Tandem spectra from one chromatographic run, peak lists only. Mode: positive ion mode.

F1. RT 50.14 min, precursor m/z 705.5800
    183.983	1.00
    184.988	0.25
    185.971	0.08
    686.634	0.05
    687.651	0.12

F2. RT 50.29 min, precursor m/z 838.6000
    651.687	0.09
    652.656	0.15
    653.656	1.00
    697.609	0.16
    820.712	0.03

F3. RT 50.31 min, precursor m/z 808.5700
    184.012	1.00
    185.013	0.23
    186.011	0.09
    537.393	0.07
    621.596	0.12
    623.576	0.12
    649.641	0.07
    650.534	0.17
    666.517	0.06
    762.731	0.05

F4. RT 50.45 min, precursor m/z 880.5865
    183.976	1.00
    483.333	0.05
    614.548	0.06
    624.724	0.12
    625.542	0.47
    627.519	0.05
    676.488	0.07
    697.630	0.08
    792.850	0.05
    804.905	0.09
    820.860	0.12
    821.561	0.17
    822.766	0.17
    844.986	0.06
    845.642	0.05
    848.840	0.12
    862.720	0.26
    863.759	0.09

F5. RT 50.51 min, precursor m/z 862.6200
    520.573	0.49
    538.592	0.09
    677.612	0.11
    731.699	0.12
    844.701	1.00
    845.652	0.03

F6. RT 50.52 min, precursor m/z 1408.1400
    686.693	0.03
    703.697	0.64
    704.670	1.00
    705.661	0.48
    718.771	0.04
    886.721	0.35
    887.776	0.67
    888.745	0.42

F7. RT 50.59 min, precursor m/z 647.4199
    479.234	0.07
    535.296	0.54
    591.359	1.00
    647.422	0.86

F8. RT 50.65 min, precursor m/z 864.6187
    97.100	0.09
    101.865	0.06
    106.904	0.08
    133.087	0.07
    158.194	0.06
    167.822	0.06
    184.073	1.00
    225.841	0.08
    228.146	0.06
    233.067	0.54
    307.262	0.12
    308.270	0.07
    328.681	0.06
    423.147	0.06
    487.463	0.06
    542.473	0.08
    673.477	0.06
    803.292	0.06

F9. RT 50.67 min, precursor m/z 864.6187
    307.240	0.17
    309.311	0.10
    521.597	0.11
    552.720	0.15
    652.700	0.14
    653.675	0.14
    671.254	0.16
    680.634	0.86
    725.780	0.11
    734.775	0.13
    752.836	0.12
    789.756	0.14
    805.479	0.25
    807.845	0.61
    821.524	0.12
    833.772	0.63
    847.845	1.00
    848.838	0.25

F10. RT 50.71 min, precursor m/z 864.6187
    303.319	0.08
    520.507	0.13
    521.508	0.11
    522.725	0.13
    540.763	0.14
    604.763	0.05
    609.944	0.05
    679.674	0.98
    733.520	0.16
    752.660	0.05
    781.182	0.06
    788.673	0.06
    805.739	0.12
    806.705	0.31
    829.847	0.04
    832.584	0.08
    846.697	1.00
    847.754	0.27

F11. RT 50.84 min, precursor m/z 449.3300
    85.035	0.12
    86.098	0.07
    99.134	0.08
    122.958	0.07
    141.044	0.29
    142.099	0.24
    289.241	0.12
    290.162	0.33
    291.209	0.36
    307.265	0.09
    308.205	0.08
    309.299	0.13
    373.430	0.06
    391.446	0.08
    393.425	0.06
    407.288	0.06
    413.493	0.21
    431.451	1.00

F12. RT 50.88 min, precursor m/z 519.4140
    264.271	0.09
    265.260	0.05
    281.205	0.05
    351.336	0.06
    393.397	0.04
    437.366	0.05
    443.426	0.06
    445.511	0.05
    459.464	0.10
    461.434	0.19
    463.455	0.12
    473.519	0.05
    483.557	0.08
    487.594	0.07
    500.827	0.11
    501.530	1.00
    502.386	0.12
    503.223	0.06

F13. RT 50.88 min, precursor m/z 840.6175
    95.085	0.04
    109.101	0.04
    124.999	0.06
    146.981	0.10
    184.073	1.00
    227.199	0.12
    233.069	0.06
    277.214	0.03
    309.278	0.53
    657.481	0.05

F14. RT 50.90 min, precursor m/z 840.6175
    184.053	0.04
    233.081	0.03
    309.264	0.19
    627.623	0.07
    653.637	0.13
    654.650	0.16
    655.658	1.00
    657.639	0.07
    699.704	0.04
    704.587	0.04
    780.682	0.03
    781.574	0.26
    782.766	0.06
    822.788	0.10
    823.747	0.05

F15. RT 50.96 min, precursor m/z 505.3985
    183.131	0.05
    281.114	0.05
    283.054	0.06
    445.316	0.09
    447.457	0.06
    449.327	0.16
    473.578	0.14
    475.483	0.92
    487.455	1.00
    488.423	0.11
    496.770	0.07
    497.490	0.03

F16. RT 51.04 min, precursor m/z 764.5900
    184.020	0.17
    577.593	0.04
    578.744	0.06
    579.610	0.28
    623.576	1.00
    706.599	0.07

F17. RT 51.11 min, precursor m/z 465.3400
    239.081	0.06
    240.085	0.06
    251.081	0.10
    252.085	0.11
    350.199	0.27
    351.203	1.00
    352.209	0.99
    353.212	0.17
    446.325	0.06
    465.338	0.96

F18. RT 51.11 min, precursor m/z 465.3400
    350.375	0.20
    351.334	0.85
    352.285	1.00
    353.264	0.09
    446.439	0.10

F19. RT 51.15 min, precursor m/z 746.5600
    184.055	1.00
    185.084	0.24
    186.070	0.06
    686.543	0.04
    687.611	0.13

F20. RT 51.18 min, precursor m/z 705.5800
    184.073	1.00
    185.076	0.26
    186.077	0.11

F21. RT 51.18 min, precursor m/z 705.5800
    184.075	1.00
    185.077	0.21
    186.047	0.09
    687.741	0.11

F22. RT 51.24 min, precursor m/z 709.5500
    184.073	1.00
    185.077	0.34
    186.077	0.28
    187.081	0.03

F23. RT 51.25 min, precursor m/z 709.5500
    184.075	1.00
    185.041	0.41
    186.021	0.19

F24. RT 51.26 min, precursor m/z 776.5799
    184.107	1.00
    577.651	0.03
    591.635	0.34
    635.619	0.68
    733.597	0.03
    758.756	0.04

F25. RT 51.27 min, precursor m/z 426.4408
    95.085	0.06
    109.101	0.04
    123.117	0.03
    272.294	0.03
    310.313	0.03
    324.361	0.06
    354.373	0.05
    366.373	0.08
    392.422	0.04
    396.419	0.15
    408.419	1.00

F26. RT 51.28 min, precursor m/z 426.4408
    366.418	0.05
    370.350	0.06
    384.421	0.04
    390.356	0.04
    391.375	0.03
    396.474	0.08
    408.451	1.00
    409.346	0.24

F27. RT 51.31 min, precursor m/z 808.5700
    184.047	1.00
    185.023	0.25
    185.992	0.09
    227.155	0.13
    255.275	0.04
    283.253	0.25

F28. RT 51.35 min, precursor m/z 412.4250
    255.236	0.04
    270.307	0.04
    282.328	0.07
    300.335	0.35
    301.261	0.31
    323.323	0.03
    341.388	0.04
    350.283	0.03
    352.428	0.09
    353.371	0.04
    354.406	0.05
    368.420	0.06
    370.431	0.10
    376.353	0.07
    384.320	0.18
    394.402	1.00
    395.419	0.65

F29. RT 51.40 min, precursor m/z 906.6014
    184.026	0.18
    309.245	0.09
    310.201	0.22
    429.084	0.16
    577.577	0.12
    639.518	0.20
    640.618	1.00
    650.749	0.09
    651.645	0.62
    720.561	0.35
    819.670	0.09
    846.581	0.11
    847.685	0.17
    848.609	0.10
    874.692	0.65
    888.060	0.14
    888.756	0.52
    889.909	0.14

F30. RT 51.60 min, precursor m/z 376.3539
    97.125	0.07
    99.030	0.07
    111.056	0.08
    123.130	0.10
    165.098	0.10
    171.078	0.09
    250.279	0.08
    288.257	0.08
    292.290	0.07
    313.253	0.10
    316.192	0.36
    318.208	0.07
    331.349	0.13
    341.253	0.35
    348.398	0.12
    357.432	0.08
    358.308	1.00
    359.237	0.65

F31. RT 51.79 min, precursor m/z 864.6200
    540.726	0.29
    609.711	0.04
    679.676	0.30
    702.639	0.04
    723.684	0.07
    732.679	0.18
    733.671	1.00
    806.803	0.07
    832.719	0.03
    846.778	0.10
    847.727	0.05

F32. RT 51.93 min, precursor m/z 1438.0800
    705.857	0.16
    706.679	0.76
    720.685	0.12
    732.668	1.00
    733.659	0.13
    746.658	0.12
    889.717	0.05
    915.777	0.24
    916.748	0.11
    1379.192	0.04

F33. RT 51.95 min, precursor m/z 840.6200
    653.720	0.12
    654.711	0.17
    655.659	1.00
    656.355	0.05
    699.672	0.14
    755.752	0.13
    781.720	0.05
    822.751	0.07

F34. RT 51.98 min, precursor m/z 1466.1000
    732.757	0.88
    733.705	1.00
    734.661	0.27
    746.699	0.11
    747.720	0.16
    748.684	0.04
    915.767	0.05
    916.786	0.06
    1406.178	0.05

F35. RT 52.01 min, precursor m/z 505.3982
    221.164	0.06
    266.313	0.08
    267.299	0.05
    361.343	0.05
    389.686	0.05
    417.448	0.06
    431.373	0.06
    445.473	0.09
    447.529	0.16
    449.506	0.22
    461.560	0.04
    469.493	0.09
    470.352	0.05
    475.539	0.32
    486.454	0.04
    487.581	1.00
    488.474	0.10
    496.998	0.09

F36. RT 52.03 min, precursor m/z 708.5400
    124.999	0.06
    184.073	1.00
    185.077	0.25
    186.077	0.11

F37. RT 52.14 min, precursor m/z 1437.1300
    704.869	0.05
    705.710	0.61
    719.758	0.04
    732.659	1.00
    733.617	0.07
    746.707	0.08
    915.752	0.92
    916.758	0.08

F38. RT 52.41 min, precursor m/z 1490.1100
    732.634	0.96
    733.641	0.05
    746.676	0.13
    756.672	0.04
    757.825	0.07
    758.670	1.00
    772.693	0.14
    915.689	0.05
    941.733	0.06
    1431.218	0.06

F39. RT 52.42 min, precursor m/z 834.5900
    184.021	1.00
    184.994	0.23
    186.032	0.08
    649.680	0.10

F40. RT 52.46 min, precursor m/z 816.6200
    184.008	0.11
    629.680	0.14
    630.695	0.18
    631.674	1.00
    633.628	0.05
    675.662	0.05
    756.816	0.03
    757.600	0.30
    758.559	0.03
    798.773	0.06
    799.793	0.07

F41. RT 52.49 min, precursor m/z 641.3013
    249.304	0.04
    267.283	0.68
    340.065	0.26
    622.729	0.04
    624.244	1.00

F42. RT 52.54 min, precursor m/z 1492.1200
    732.652	0.78
    733.662	0.92
    734.650	0.20
    746.680	0.12
    747.670	0.13
    748.766	0.04
    758.677	0.78
    759.643	1.00
    760.647	0.31
    772.668	0.12
    773.679	0.15
    774.706	0.04
    915.742	0.04
    916.728	0.06
    941.678	0.05
    942.714	0.06
    1432.336	0.07
    1433.271	0.06

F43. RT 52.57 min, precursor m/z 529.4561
    260.287	0.05
    262.073	0.05
    271.231	0.07
    283.314	0.14
    310.355	0.07
    323.319	0.06
    338.398	0.05
    356.417	0.18
    384.452	0.09
    471.429	0.08
    473.446	0.30
    483.693	0.07
    487.497	0.06
    493.285	0.07
    494.727	0.05
    510.495	0.25
    511.544	1.00
    512.480	0.28

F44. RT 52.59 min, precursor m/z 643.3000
    267.267	0.45
    268.289	0.19
    269.296	0.20
    340.052	0.08
    341.009	0.07
    342.067	0.16
    624.763	0.10
    625.752	0.28
    626.389	1.00

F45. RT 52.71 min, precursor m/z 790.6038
    184.073	1.00
    227.200	0.22
    309.278	0.22
    605.545	0.06
    649.518	0.05

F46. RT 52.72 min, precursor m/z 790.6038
    184.019	0.23
    227.201	0.17
    309.292	0.21
    603.634	0.05
    604.617	0.05
    605.628	0.95
    610.632	0.03
    649.621	1.00
    732.659	0.78

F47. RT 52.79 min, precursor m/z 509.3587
    227.193	0.08
    270.289	0.10
    341.397	0.07
    397.039	0.20
    437.528	0.11
    450.526	0.12
    451.426	0.17
    453.126	1.00
    463.666	0.07
    467.653	0.07
    473.558	0.08
    475.685	0.07
    476.727	0.13
    480.528	0.07
    481.682	0.06
    490.552	0.52
    491.574	0.81
    492.532	0.18

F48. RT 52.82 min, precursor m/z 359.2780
    135.041	1.00
    196.979	0.04
    233.273	0.11
    246.276	0.10
    247.224	0.82
    251.177	0.04
    271.281	0.07
    275.305	0.04
    283.351	0.08
    295.291	0.09
    299.276	0.05
    301.347	0.06
    313.297	0.07
    315.276	0.04
    316.147	0.06
    341.312	0.39
    342.316	0.25
    343.303	0.06

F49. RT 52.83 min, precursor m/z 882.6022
    184.102	0.21
    256.206	0.05
    625.654	0.10
    626.654	0.29
    627.683	1.00
    795.563	0.04
    822.734	0.15
    823.727	0.08
    850.503	0.03
    864.943	0.16

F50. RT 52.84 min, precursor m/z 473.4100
    132.098	0.63
    134.958	0.22
    136.009	0.09
    136.956	0.07
    247.113	0.09
    248.112	0.13
    249.119	0.10
    342.379	1.00
    343.106	0.06
    356.410	0.04
    359.387	0.10
    360.306	0.37
    361.270	0.60
    417.275	0.18
    455.430	0.10

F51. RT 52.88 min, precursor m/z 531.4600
    123.098	0.03
    167.149	0.06
    273.191	0.25
    291.229	0.21
    345.237	0.71
    363.367	0.04
    414.503	0.35
    415.511	0.04
    419.329	0.12
    457.456	0.04
    471.725	0.09
    472.553	0.11
    475.301	0.09
    495.604	0.05
    503.819	0.04
    512.676	0.10
    513.524	1.00
    514.558	0.09

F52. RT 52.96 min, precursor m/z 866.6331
    117.903	0.03
    131.076	0.03
    141.129	0.03
    146.981	0.06
    173.053	0.03
    184.073	1.00
    185.076	0.05
    305.245	0.11
    307.262	0.15
    477.241	0.04
    563.505	0.08
    598.491	0.05
    683.394	0.10

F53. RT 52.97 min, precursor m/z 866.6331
    305.253	0.09
    307.304	0.08
    563.603	0.06
    599.445	0.06
    611.649	0.12
    681.625	1.00
    683.634	0.12
    725.684	0.08
    734.852	0.20
    735.719	0.36
    781.621	0.22
    806.778	0.06
    807.687	0.05
    808.733	0.22
    830.763	0.08
    832.884	0.06
    848.752	0.34
    849.804	0.11

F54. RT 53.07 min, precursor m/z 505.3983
    165.062	0.03
    281.192	0.04
    282.294	0.04
    283.196	0.05
    377.425	0.04
    416.884	0.03
    431.502	0.03
    447.509	0.14
    449.485	0.18
    459.377	0.10
    469.572	0.06
    475.808	0.05
    477.699	0.07
    487.567	1.00
    497.241	0.09

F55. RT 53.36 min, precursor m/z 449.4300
    183.133	0.10
    197.180	0.10
    211.234	0.14
    225.208	0.18
    239.242	0.18
    253.264	0.21
    267.273	0.23
    281.271	0.25
    291.274	0.14
    295.319	0.24
    309.338	0.30
    323.345	0.31
    337.357	0.19
    351.401	0.22
    365.393	0.28
    379.414	0.19
    393.450	0.16
    431.502	1.00

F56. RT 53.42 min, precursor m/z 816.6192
    184.073	1.00
    185.075	0.05
    253.215	0.19
    281.246	0.08
    309.277	0.21
    631.558	0.05
    675.527	0.04

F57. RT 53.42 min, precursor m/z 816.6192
    184.121	0.12
    253.261	0.08
    281.349	0.04
    629.906	0.12
    630.957	0.25
    631.723	1.00
    632.567	0.05
    675.707	0.61
    757.685	0.08
    758.780	0.22
    798.912	0.04
    799.834	0.05

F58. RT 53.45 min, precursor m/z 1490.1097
    732.656	0.93
    746.741	0.12
    758.673	1.00
    772.740	0.12
    915.718	0.04
    941.813	0.05
    1431.197	0.06

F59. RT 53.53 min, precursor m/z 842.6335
    184.001	0.04
    655.629	0.12
    656.676	0.15
    657.665	1.00
    783.572	0.18
    784.677	0.05
    824.896	0.05

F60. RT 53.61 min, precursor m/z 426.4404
    259.315	0.27
    270.294	0.04
    296.289	0.04
    298.329	0.05
    314.380	0.04
    320.373	0.08
    324.371	0.04
    366.393	0.20
    367.700	0.04
    384.476	0.11
    394.471	0.06
    398.709	0.06
    408.412	0.77
    409.398	1.00
    410.173	0.03
    418.158	0.08

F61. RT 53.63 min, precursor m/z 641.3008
    267.246	0.48
    309.309	0.36
    340.013	0.19
    363.230	0.04
    364.250	0.05
    419.376	0.04
    420.284	0.06
    476.521	0.05
    527.589	0.03
    528.489	0.10
    529.374	0.05
    583.472	0.15
    584.440	1.00
    585.418	0.87
    586.123	0.06
    594.583	0.08
    622.698	0.18
    624.137	0.92

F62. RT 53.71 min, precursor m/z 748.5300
    184.021	0.53
    185.004	0.15
    186.017	0.05
    359.290	0.27
    361.417	0.03
    388.283	0.12
    390.289	1.00
    390.930	0.04
    624.656	0.04
    730.617	0.21

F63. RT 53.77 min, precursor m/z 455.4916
    123.162	0.05
    187.145	0.07
    201.175	0.09
    203.240	0.06
    218.121	0.16
    245.209	0.04
    287.267	0.04
    315.307	0.04
    339.363	0.09
    355.366	0.04
    357.353	0.05
    395.470	1.00
    397.430	0.10
    399.299	0.15
    413.363	0.04
    419.418	0.06
    437.442	0.52
    438.488	0.52

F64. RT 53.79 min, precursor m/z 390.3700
    123.089	0.05
    124.141	0.05
    135.130	0.09
    166.110	0.06
    189.108	0.06
    225.265	0.06
    263.188	0.13
    277.925	0.04
    293.952	0.07
    306.303	0.08
    315.114	0.04
    330.308	0.17
    332.223	0.05
    348.327	0.10
    355.282	0.06
    371.328	0.10
    372.420	0.36
    373.325	1.00

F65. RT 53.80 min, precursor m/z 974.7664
    184.073	0.04
    368.386	0.08
    439.202	0.34
    495.264	1.00
    551.327	0.50
    607.389	0.10

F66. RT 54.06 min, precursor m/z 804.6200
    184.004	0.13
    605.645	0.19
    619.677	0.06
    621.582	0.15
    649.593	0.03
    663.643	0.36
    681.561	0.06
    745.579	1.00
    746.719	0.06
    761.531	0.86
    786.836	0.08

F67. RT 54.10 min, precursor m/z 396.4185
    97.127	0.05
    111.043	0.04
    125.142	0.05
    323.279	0.15
    324.390	0.11
    336.329	0.20
    338.418	0.04
    339.390	0.04
    352.433	1.00
    353.301	0.04
    360.419	0.05
    378.382	0.27
    379.371	0.09

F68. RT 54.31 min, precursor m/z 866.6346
    307.287	0.07
    478.484	0.07
    479.432	0.10
    480.489	0.05
    504.563	0.04
    505.508	0.05
    506.384	0.06
    609.638	0.06
    610.698	0.16
    611.650	0.36
    681.731	1.00
    725.756	0.08
    779.710	0.04
    806.818	0.07
    808.728	0.09
    834.740	0.05
    848.802	0.25
    849.787	0.05

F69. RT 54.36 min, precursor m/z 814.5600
    629.642	1.00
    673.625	0.13
    755.602	0.08
    771.614	0.18

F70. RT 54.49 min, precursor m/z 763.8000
    184.073	1.00
    185.077	0.17
    186.077	0.06
    382.403	0.29

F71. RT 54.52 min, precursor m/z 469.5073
    217.193	0.07
    325.394	0.06
    329.237	0.25
    330.337	0.07
    355.339	0.06
    367.441	0.06
    368.433	0.06
    371.391	0.05
    381.469	0.04
    382.470	0.06
    399.306	0.07
    409.291	0.10
    411.478	0.07
    433.505	0.08
    437.533	0.05
    451.324	1.00
    452.395	0.99
    453.292	0.08

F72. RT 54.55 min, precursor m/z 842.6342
    95.085	0.11
    146.983	0.08
    184.073	1.00
    207.054	0.08
    227.200	0.32
    228.203	0.08
    255.230	0.23
    256.234	0.07
    281.246	0.28
    283.262	0.12
    307.261	0.21
    311.291	0.15
    415.316	0.07
    637.519	0.07
    657.574	0.19
    659.498	0.23
    701.545	0.12
    842.633	0.08

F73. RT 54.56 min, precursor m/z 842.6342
    227.266	0.04
    281.295	0.05
    283.345	0.04
    307.346	0.04
    576.661	0.04
    655.675	0.11
    656.706	0.12
    657.714	1.00
    659.758	0.03
    701.662	0.64
    782.686	0.04
    783.664	0.20
    784.766	0.05
    824.987	0.07

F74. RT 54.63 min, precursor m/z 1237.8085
    604.609	0.09
    608.210	0.08
    676.525	0.08
    691.730	0.09
    774.621	0.28
    828.321	0.09
    830.623	0.20
    885.656	0.10
    899.783	0.13
    940.476	0.21
    941.729	0.12
    942.880	0.17
    984.120	0.13
    995.425	0.25
    996.691	1.00
    1033.679	0.16
    1195.403	0.28
    1220.373	0.29

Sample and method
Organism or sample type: Homo sapiens
Mass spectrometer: LTQ Orbitrap Velos
Method: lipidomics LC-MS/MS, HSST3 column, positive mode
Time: 0 h
Material: primary lung fibroblasts
Treatment: mock infection (control)
Data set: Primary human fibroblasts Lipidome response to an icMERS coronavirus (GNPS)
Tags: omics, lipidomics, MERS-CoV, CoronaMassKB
